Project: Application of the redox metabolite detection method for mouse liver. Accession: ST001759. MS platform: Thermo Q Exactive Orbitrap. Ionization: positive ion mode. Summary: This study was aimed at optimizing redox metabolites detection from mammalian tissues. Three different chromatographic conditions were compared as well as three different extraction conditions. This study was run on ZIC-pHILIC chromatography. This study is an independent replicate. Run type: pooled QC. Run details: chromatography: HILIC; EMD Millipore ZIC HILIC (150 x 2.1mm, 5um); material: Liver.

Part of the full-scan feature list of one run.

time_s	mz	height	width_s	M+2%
5	74.094	2.1e5	8	-
7	74.096	3.4e7	14	-
11	114.091	1.2e6	44	-
18	74.098	2.3e5	27	-
18	74.099	1.6e5	9	-
19	74.096	2.2e7	26	-
36	130.159	2.5e6	24	-
40	74.097	1.3e7	18	-
57	74.096	9.6e6	57	-
69	130.159	3.3e6	59	-
72	144.982	1.4e6	32	-
72	415.042	1.8e5	66	-
72	417.040	1.1e5	53	-
73	235.913	1.0e5	39	-
79	146.980	6.6e5	57	-
82	233.915	1.1e5	41	-
84	144.982	1.3e6	42	-
84	358.980	1.2e5	66	-
85	74.098	1.0e5	75	-
105	385.273	2.0e5	6	-
105	577.519	1.8e5	8	-
105	339.289	1.6e5	12	-
105	884.543	1.3e5	9	-
105	337.273	1.1e5	8	-
107	627.534	6.8e5	7	-
107	904.590	6.4e5	9	22
107	836.542	4.4e5	9	-
107	812.543	3.9e5	10	-
107	808.512	2.3e5	8	-
107	887.564	2.3e5	7	-
107	84.283	2.3e5	13	-
107	876.558	1.7e5	7	-
107	784.511	1.5e5	8	49
107	86.950	1.5e5	9	-
107	575.503	1.3e5	10	-
107	859.531	9.9e4	6	-
107	625.518	9.2e4	12	-
107	601.521	9.2e4	9	-
107	885.365	9.2e4	7	-
108	599.503	2.3e5	9	-
108	658.540	2.2e5	10	-
108	930.425	1.7e5	7	-
108	638.570	1.2e5	10	-
108	902.394	9.6e4	9	-
108	852.556	8.7e4	6	-
110	764.521	2.7e6	13	-
110	766.535	1.0e6	15	-
110	89.616	6.9e5	6	-
110	792.552	5.6e5	13	-
110	716.521	4.2e5	15	22
110	762.506	2.3e5	12	-
110	531.408	2.1e5	9	-
110	636.555	1.5e5	9	-
110	818.567	1.3e5	7	-
110	788.517	1.1e5	10	-
110	724.528	1.1e5	10	-
110	628.193	1.1e5	9	-
110	554.175	1.1e5	7	-
110	902.574	1.0e5	9	-
110	608.524	1.0e5	7	-
110	759.221	1.0e5	19	-
110	702.213	8.9e4	9	-
110	84.946	8.5e4	12	-
110	703.212	8.4e4	6	-
111	806.568	3.1e7	13	29
111	780.552	4.4e6	13	-
111	834.599	3.7e6	13	21
111	832.584	3.7e6	12	-
111	804.552	2.1e6	13	-
111	830.568	1.3e6	12	-
111	740.522	1.2e6	13	25
111	768.553	1.1e6	15	-
111	89.618	1.1e6	10	-
111	790.537	6.5e5	12	-
111	744.554	5.0e5	13	-
111	89.729	4.2e5	6	-
111	536.165	4.0e5	15	26
111	828.551	3.9e5	18	-
111	854.567	3.6e5	9	-
111	87.062	3.3e5	13	-
111	746.567	3.0e5	16	-
111	738.506	2.8e5	13	-
111	796.583	2.8e5	13	-
111	610.183	2.6e5	13	39
111	610.539	2.5e5	10	-
111	794.565	2.5e5	12	-
111	87.399	2.2e5	6	-
111	794.604	2.0e5	13	-
111	684.201	1.8e5	13	-
111	371.101	1.6e5	12	-
111	634.540	1.4e5	10	-
111	92.509	1.2e5	10	-
111	746.605	1.1e5	16	-
111	86.726	9.7e4	10	-
111	89.953	9.0e4	12	-
111	338.341	8.9e4	18	-
111	686.200	8.9e4	15	-
111	297.082	8.6e4	12	-
113	758.568	4.7e7	13	-
113	782.568	2.8e7	13	-
113	784.582	1.2e7	13	-
113	786.599	8.7e6	16	16
113	810.599	6.8e6	15	24
113	756.552	5.4e6	12	-
113	732.553	2.7e6	13	-
113	84.285	1.7e6	13	-
113	130.159	1.4e6	18	-
113	84.283	1.3e6	13	-
113	734.568	1.2e6	16	11
113	86.952	9.1e5	12	-
113	89.617	8.4e5	12	-
113	84.396	7.4e5	13	-
113	86.950	6.9e5	13	-
113	730.538	6.0e5	12	-
113	84.395	5.5e5	7	-
113	87.063	4.6e5	13	-
113	84.509	4.3e5	15	-
113	772.584	4.3e5	15	24
113	778.536	3.6e5	12	-
113	754.537	3.3e5	12	-
113	87.176	3.0e5	12	-
113	820.584	2.5e5	13	24
113	90.066	1.9e5	13	-
113	89.842	1.9e5	13	-
113	84.620	1.9e5	15	-
113	84.061	1.6e5	12	-
113	84.507	1.6e5	13	-
113	813.681	1.5e5	28	-
113	87.287	1.5e5	12	-
113	759.629	1.4e5	10	-
113	86.728	1.3e5	12	-
113	87.511	1.3e5	13	-
113	87.173	1.2e5	12	-
113	84.060	1.2e5	13	-
113	90.065	1.2e5	16	-
113	89.840	1.2e5	12	-
113	792.589	1.2e5	6	-
113	84.619	1.2e5	18	-
113	714.505	1.2e5	13	-
113	758.220	1.1e5	19	-
113	90.178	9.8e4	12	-
113	87.286	9.7e4	12	-
113	87.509	9.4e4	13	-
113	223.064	9.0e4	15	-
113	389.112	8.4e4	7	-
113	802.536	8.3e4	10	-
113	90.176	7.7e4	12	-
114	768.589	1.2e5	12	-
114	125.000	1.2e5	12	-
114	505.411	1.1e5	7	-
114	706.537	8.6e4	15	-
115	393.285	6.0e6	12	4
115	449.348	2.8e6	12	4
115	376.259	2.2e6	13	-
115	421.317	1.8e6	10	-
115	184.073	3.9e5	19	-
115	89.728	3.1e5	7	-
115	87.398	1.4e5	18	-
115	84.507	1.2e5	24	-
115	685.202	1.1e5	13	-
115	518.432	1.1e5	27	-
115	731.606	9.6e4	15	-
115	87.174	8.0e4	16	-
117	703.574	1.1e6	18	9
117	237.196	2.9e5	102	-
117	796.523	1.3e5	31	-
117	369.351	1.0e5	16	-
117	844.524	8.8e4	18	-
117	860.613	8.6e4	13	-
117	81.394	8.5e4	15	-
118	304.175	1.1e5	21	-
118	815.633	8.4e4	15	-
118	820.522	7.8e4	16	-
120	269.226	1.5e5	27	-
120	583.324	1.1e5	18	-
121	568.339	3.0e5	15	-
121	526.293	1.2e5	13	-
121	552.403	1.1e5	13	-
123	482.324	3.8e5	19	-
123	480.308	2.1e5	15	-
123	454.389	1.5e5	15	-
124	524.371	4.2e6	16	6
124	522.356	1.2e6	16	-
124	544.340	4.1e5	16	-
124	546.354	2.5e5	18	-
124	428.373	1.6e5	16	-
124	502.293	1.1e5	13	-
126	520.340	9.5e5	15	-
126	426.357	2.2e5	15	-
126	98.984	1.1e5	18	-
127	454.293	5.1e5	16	-
127	510.355	1.5e5	15	-
127	613.350	1.2e5	10	-
127	787.665	1.1e5	34	-
129	496.340	7.5e6	15	5
129	518.322	3.8e5	16	-
129	400.341	2.3e5	12	-
130	114.091	1.0e6	198	-
130	240.091	3.5e5	16	-
130	414.131	2.5e5	10	32
130	494.324	1.7e5	12	-
130	252.078	1.5e5	10	-
130	113.060	1.3e5	27	-
130	874.784	9.7e4	36	-
130	534.296	9.3e4	13	-
130	542.323	9.0e4	13	-
130	152.026	8.8e4	10	-
130	796.737	8.2e4	27	-
130	214.180	7.9e4	48	-
132	238.099	1.1e8	12	32
132	220.088	4.9e5	12	30
132	235.090	4.4e5	10	-
132	239.097	3.7e5	13	-
132	904.829	1.6e5	27	-
132	241.093	1.3e5	9	-
132	239.090	1.1e5	9	-
132	165.010	9.3e4	16	-
132	116.062	7.9e4	7	-
133	850.784	1.6e5	25	-
133	244.190	1.4e5	9	-
133	519.325	1.3e5	16	-
133	864.798	1.0e5	15	-
133	115.054	9.6e4	18	-
133	628.550	8.5e4	30	-
133	808.738	8.3e4	27	-
135	163.031	1.6e5	16	-
135	900.800	1.1e5	28	-
135	165.047	1.0e5	13	-
135	531.310	7.9e4	13	-
136	125.015	2.9e6	16	32
136	179.062	1.5e6	15	31
136	533.326	2.8e5	13	-
136	189.047	1.5e5	15	-
136	225.081	1.5e5	10	-
136	820.738	9.4e4	28	-
136	98.984	8.7e4	228	-
138	224.083	3.4e7	10	31
138	207.057	5.8e6	13	30
138	256.091	5.1e5	18	-
138	400.115	4.9e5	10	25
138	222.068	3.9e5	12	-
138	166.042	2.0e5	18	-
138	206.073	1.8e5	10	-
138	226.076	1.6e5	10	-
138	480.278	1.4e5	12	-
138	516.299	1.1e5	13	-
138	343.295	1.0e5	13	-
138	836.768	8.2e4	66	-
138	794.721	7.9e4	36	-
139	223.052	2.1e5	14	-
141	877.803	1.3e5	27	-
141	684.613	8.3e4	136	-
142	254.094	1.6e6	18	-
142	253.100	2.7e5	8	-
142	211.180	1.3e5	86	-
142	300.289	1.2e5	21	-
142	344.227	8.3e4	6	-
144	230.139	8.8e4	11	-
144	218.066	7.9e4	6	-
147	416.110	6.6e5	6	28
147	239.148	2.8e5	8	-
147	430.126	2.0e5	6	-
147	192.160	1.6e5	6	-
147	235.099	1.3e5	9	-
147	314.232	1.1e5	6	-
147	619.163	8.0e4	18	-
148	239.139	5.1e5	15	-
148	288.217	1.7e5	5	-
148	414.131	1.3e5	6	-
150	240.078	2.7e6	23	30
150	144.927	1.1e5	63	-
150	600.520	8.7e4	191	-
150	209.073	8.7e4	20	-
151	139.018	8.4e4	99	-
153	195.057	8.1e4	15	-
154	237.105	4.7e5	18	-
154	221.102	9.3e4	18	-
156	242.094	8.0e4	21	-
158	221.099	1.0e5	17	-
159	221.111	1.5e7	18	4
159	222.109	9.0e4	18	-
162	181.026	1.1e5	12	-
167	238.063	2.0e5	20	-
173	151.097	5.3e5	15	-
174	168.123	1.2e5	18	-
179	260.185	4.7e5	18	-
179	400.115	1.8e5	21	-
186	430.126	1.9e5	32	33
188	130.159	1.3e6	96	-
189	123.050	1.6e5	9	-
191	123.059	1.6e5	14	-
192	128.954	3.4e5	63	-
192	124.052	2.4e5	15	-
192	123.060	2.3e5	12	-
194	123.055	3.3e7	12	-
194	148.043	1.0e5	17	-
197	153.066	3.1e5	18	-
197	416.110	2.7e5	43	-
198	246.170	3.4e5	20	-
200	136.062	1.0e5	23	-
200	418.107	8.0e4	45	-
201	250.093	2.3e6	15	-
203	472.915	1.2e5	14	-
207	445.978	8.9e5	20	12
207	178.123	1.4e5	90	-
207	931.852	9.1e4	59	-
207	905.835	8.5e4	74	-
209	121.040	1.1e5	18	-
209	139.050	1.0e5	27	-
210	440.943	3.2e5	15	-
212	474.009	2.1e5	10	-
212	930.848	1.4e5	30	-
213	450.933	2.4e5	13	-
213	466.907	1.1e5	12	-
215	231.072	9.3e4	15	-
218	836.914	4.0e5	18	-
218	838.912	8.7e4	18	-
219	185.092	6.1e5	18	-
219	413.137	8.9e4	22	-
224	815.936	7.4e5	28	-
225	436.931	1.5e5	28	-
227	418.950	8.3e4	9	-
230	414.006	3.7e6	18	8
230	442.037	8.9e4	28	-
231	418.961	5.9e6	25	8
231	232.154	3.0e6	19	-
231	814.933	2.2e6	28	-
231	434.935	1.1e6	28	-
231	816.931	5.2e5	27	11
231	809.978	1.2e5	16	29
231	491.983	1.1e5	22	-
232	425.287	8.5e4	25	-
232	118.123	7.8e4	21	-
238	150.113	1.3e5	24	-
238	172.097	1.1e5	31	-
241	130.159	1.1e6	19	-
241	837.917	1.4e5	13	-
241	852.889	1.0e5	13	36
249	268.104	2.1e6	19	-
252	440.943	3.2e5	32	8
252	180.087	1.2e5	45	-
252	276.180	8.6e4	22	-
253	930.848	1.2e5	56	-
253	431.384	7.9e4	98	-
255	220.118	4.2e5	23	-
262	157.170	2.6e5	62	-
262	448.290	1.3e5	193	-
264	130.159	1.2e6	29	-
265	415.211	1.1e5	378	-
270	136.062	3.6e5	21	-
270	408.971	9.1e4	23	-
282	130.159	1.2e6	83	-
282	114.066	2.3e5	18	-
282	437.345	8.6e4	182	-
283	218.139	1.5e6	20	-
283	358.980	9.1e4	226	-
288	141.066	2.5e5	23	-
293	166.086	2.6e6	20	-
293	176.114	2.3e5	18	-
293	413.137	1.6e5	21	-
294	120.081	1.5e6	18	-
294	129.105	1.1e5	17	-
294	242.223	9.1e4	48	-
297	158.118	1.2e6	21	-
303	276.180	1.7e5	23	-
312	148.060	1.4e5	57	-
312	139.018	8.5e4	98	-
314	182.104	1.7e5	21	-
315	137.046	4.2e6	20	-
315	159.028	5.7e5	21	-
318	175.002	9.0e4	23	-
321	143.154	7.7e4	59	-
323	408.273	8.0e4	208	-
335	144.102	2.3e6	20	-
335	132.102	1.3e6	14	-
336	86.096	3.5e5	23	-
336	262.165	1.2e5	27	-
336	139.119	1.0e5	18	-
342	219.097	1.5e5	17	-
344	198.087	5.8e5	20	-
347	137.046	3.9e6	9	-
350	162.076	3.7e5	26	-
351	141.066	1.2e5	18	-
351	139.018	1.0e5	18	-
351	204.115	1.0e5	18	-
353	204.133	1.1e5	17	-
353	332.096	1.1e5	24	-
353	118.080	9.3e4	20	-
353	138.043	8.8e4	20	-
354	204.123	1.8e7	20	1
354	74.096	2.3e6	9	-
354	269.088	1.5e6	21	-
354	314.146	1.7e5	24	-
356	137.046	5.6e6	17	-
356	291.070	2.5e6	23	2
356	307.044	7.2e5	23	-
357	114.091	8.0e5	18	-
357	118.081	3.8e5	15	-
357	313.052	1.0e5	24	-
359	118.079	8.2e4	9	-
